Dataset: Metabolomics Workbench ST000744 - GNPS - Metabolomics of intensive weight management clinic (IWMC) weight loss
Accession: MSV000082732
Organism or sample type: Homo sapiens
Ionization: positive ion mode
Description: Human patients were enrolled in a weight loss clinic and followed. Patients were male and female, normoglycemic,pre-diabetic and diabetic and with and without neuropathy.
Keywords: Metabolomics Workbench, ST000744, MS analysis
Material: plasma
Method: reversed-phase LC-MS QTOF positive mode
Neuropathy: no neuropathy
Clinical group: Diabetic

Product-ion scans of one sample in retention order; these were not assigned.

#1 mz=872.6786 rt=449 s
strong (>30%): 814.6299
medium (5-30%): 184.0721
weak (<5%): 813.5589

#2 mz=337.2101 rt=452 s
strong (>30%): 59.0636 337.2149
weak (<5%): 59.0863 67.0576 69.0745 81.0686 83.0865 93.0723 95.0857 99.0804 105.0790 107.0902 109.1023 123.1128 133.1023 135.1177 137.1374 161.1296 216.9476 245.2232 254.1420 263.2357 279.0920 295.1702

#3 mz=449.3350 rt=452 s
strong (>30%): 59.0634 449.3391
medium (5-30%): 410.3082 419.3069
weak (<5%): 81.0699 162.9454 222.0271 262.2474 419.8154

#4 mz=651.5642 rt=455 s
strong (>30%): 651.5667
medium (5-30%): 59.0619
weak (<5%): 250.2550 550.5485 633.5698 633.6231

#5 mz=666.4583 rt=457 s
strong (>30%): 666.4683
medium (5-30%): 497.2746 498.2724 553.3249 554.3353 609.3943 610.4009 648.6259
weak (<5%): 264.2716 282.2796 300.2874 311.3003 318.2975 328.0700 369.3538 385.1512 386.1592 400.2673 440.2121 441.1933 441.2153 442.2179 495.2412 496.2652 496.2830 551.3457 552.3251 552.3441 553.3490 554.3754 608.3781 630.5878 631.5540 648.6572 664.3442 664.5297

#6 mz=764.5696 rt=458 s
strong (>30%): 764.5732
medium (5-30%): 102.1292 579.5353 663.4468
weak (<5%): 101.1083 184.0735 185.0767 495.2706 551.3214 607.3886

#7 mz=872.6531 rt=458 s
strong (>30%): 814.6848
medium (5-30%): 184.0732 813.6837
weak (<5%): 185.0755 813.5735 814.6152 872.6547

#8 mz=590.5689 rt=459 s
strong (>30%): 590.5768
medium (5-30%): 195.1229 377.3379 573.4045
weak (<5%): 89.0607 133.0772 133.0885 291.2239 391.3311 391.3437

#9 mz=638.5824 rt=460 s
strong (>30%): 339.2833 340.2906 603.5240
medium (5-30%): 337.2745 338.2762 341.2948 621.5321
weak (<5%): 246.2307 263.2379 264.2414 265.2460 340.2192 529.4816 547.4973 601.5170 602.5053 602.5340 621.3107

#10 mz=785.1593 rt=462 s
strong (>30%): 184.0736
medium (5-30%): 185.0764
weak (<5%): 623.6020 644.5662 726.5206 783.1671

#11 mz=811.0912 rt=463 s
strong (>30%): 627.5892 751.5732
medium (5-30%): 184.0723 626.5785 628.5862 750.5846 752.5789
weak (<5%): 185.0747 605.6136 751.6515 786.6113 787.6424

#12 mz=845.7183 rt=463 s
strong (>30%): 787.6654
medium (5-30%): 184.0733 845.7142

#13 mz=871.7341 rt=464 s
strong (>30%): 813.6805
medium (5-30%): 184.0735 871.7337

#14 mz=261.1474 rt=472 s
strong (>30%): 98.9741 98.9876 141.0058 158.9983 159.0345 160.0387
medium (5-30%): 99.9856 140.0048 159.9912 201.0717

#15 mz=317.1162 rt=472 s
strong (>30%): 317.1136
medium (5-30%): 256.9649 282.2517
weak (<5%): 196.9670 233.1431 300.1888

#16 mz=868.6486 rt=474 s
strong (>30%): 792.6678 810.5978 868.6505
medium (5-30%): 59.0636 184.0727 630.6222 808.6985 810.6723 810.6966 838.6672
weak (<5%): 264.2662 612.6019 630.5974 648.6396 765.5976 778.6203 808.6695 808.7380 812.6255 823.6769 837.6437 838.1381

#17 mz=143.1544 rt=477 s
strong (>30%): 143.1544
medium (5-30%): 59.0628 84.0834 101.1102 102.0923
weak (<5%): 60.0492 60.0839 69.0716 82.9971 125.1131

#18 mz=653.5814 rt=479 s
strong (>30%): 59.0625 653.5800
medium (5-30%): 635.6114
weak (<5%): 264.2634 337.2733 338.2768 355.2923 356.3210 396.3271 467.3306 576.5712 577.5687 594.5674 605.6002 617.6027 618.5480 618.5712 636.3733 636.4232

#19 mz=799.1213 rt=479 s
strong (>30%): 184.0726 391.2791 392.2818 780.6681
medium (5-30%): 149.0233 167.0328 278.2770 279.1678 618.5917 618.6285 643.5160 740.4788 781.6416 799.1119
weak (<5%): 59.0609 60.0844 125.0042 185.0680 392.3044 618.6133 781.6637

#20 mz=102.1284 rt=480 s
strong (>30%): 60.0477 102.1285
medium (5-30%): 60.0836
weak (<5%): 57.0743 58.0685 59.9024 61.0699 74.0983 84.0840

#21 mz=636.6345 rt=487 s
strong (>30%): 618.6169 636.6365
medium (5-30%): 59.0628 264.2688 337.2737 339.2903 600.6041 601.5192
weak (<5%): 250.2516 252.2687 282.2787 354.3687 578.5862 587.5360 588.6025 601.5890 619.4268 619.5283 619.5520 619.5988

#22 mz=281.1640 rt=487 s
strong (>30%): 149.0231 150.0260 151.0284
medium (5-30%): 206.0915 207.0914 281.1658
weak (<5%): 57.0719 65.0413 93.0353 121.0272 122.0324 123.0343 205.0883

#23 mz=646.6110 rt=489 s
strong (>30%): 628.5997 646.6045
medium (5-30%): 262.2510 264.2668 610.5900
weak (<5%): 250.2510 252.2683 280.2652 282.2808 598.5902 616.6017

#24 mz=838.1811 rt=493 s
strong (>30%): 654.6147 655.6181 778.6064 779.6103
medium (5-30%): 838.1824
weak (<5%): 146.9823 633.6302 835.9799 836.0103

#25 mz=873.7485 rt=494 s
strong (>30%): 815.6966
medium (5-30%): 184.0726 873.7499

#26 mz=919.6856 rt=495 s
strong (>30%): 837.6773 919.6812
medium (5-30%): 654.6175 778.6084
weak (<5%): 756.5765 837.7676 838.6804 902.7177

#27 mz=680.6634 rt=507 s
strong (>30%): 663.4500 680.6628
medium (5-30%): 59.0630 495.2656 551.3250 607.3874
weak (<5%): 264.2655 369.3529 381.2953 383.1386 383.3141 407.3134 439.2038 575.5045 603.5359 604.6031 622.6022 662.6303 678.4850

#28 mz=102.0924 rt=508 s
strong (>30%): 60.0474 60.0838
medium (5-30%): 58.0681
weak (<5%): 53.0061 57.0726 61.0694 74.0984 84.0839

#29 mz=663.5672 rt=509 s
strong (>30%): 495.2636 551.3276 607.3879 663.5707
medium (5-30%): 369.3496 383.1402 439.1997 645.6387
weak (<5%): 219.2072 243.2137 277.2205 295.2247 327.0736 477.4456 605.4464 645.5588

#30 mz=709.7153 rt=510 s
strong (>30%): 709.7124
medium (5-30%): 88.1128 604.5972 619.5028 622.5931
weak (<5%): 59.0628 264.2643 301.1543 429.2351 431.2508 563.4327 586.5729 586.6027 674.6385 678.7635
